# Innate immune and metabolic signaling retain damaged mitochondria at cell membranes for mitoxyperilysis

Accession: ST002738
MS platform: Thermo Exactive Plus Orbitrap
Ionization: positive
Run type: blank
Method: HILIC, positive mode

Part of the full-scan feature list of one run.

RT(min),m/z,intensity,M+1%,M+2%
29.17,153.979,4.2e5,-,-
29.17,111.984,1.9e5,-,-
29.17,131.974,1.8e5,-,-
29.17,131.930,1.7e5,-,-
29.17,160.005,7.7e4,-,-
29.25,114.947,2.2e5,-,-
29.29,215.995,9.4e4,-,-
29.33,174.988,1.2e5,-,-
29.33,221.043,1.1e5,-,-
29.33,162.006,1.1e5,-,-
29.37,193.012,1.1e5,-,-
29.45,135.970,2.4e5,-,-
29.50,176.988,1.0e5,-,-
29.50,149.940,8.3e4,-,-
29.62,116.986,1.4e5,-,-
29.86,80.026,1.0e5,-,-
29.98,158.012,7.9e5,-,-
30.02,163.079,1.3e5,-,-
30.06,256.177,8.6e4,-,-
30.11,98.975,7.0e5,-,-
30.11,163.111,1.0e5,-,-
30.19,140.002,4.9e5,-,-
30.19,177.007,1.1e5,-,-
30.19,113.964,7.5e4,-,-
30.23,163.154,8.8e4,-,-
30.51,176.023,1.2e5,-,-
30.51,163.112,9.9e4,-,-
30.92,200.023,1.1e5,-,-
31.00,163.187,1.6e5,-,-
31.04,145.097,3.6e5,-,-
31.12,163.111,8.7e4,-,-
31.33,158.996,1.9e5,-,-
31.69,163.155,7.5e4,-,-
31.81,163.112,9.3e4,-,-
31.85,225.148,1.4e5,-,-
32.26,79.021,7.6e4,-,-
32.30,163.079,1.4e5,-,-
32.38,163.111,9.6e4,-,-
32.63,173.005,1.2e5,-,-
32.67,124.087,1.0e5,-,-
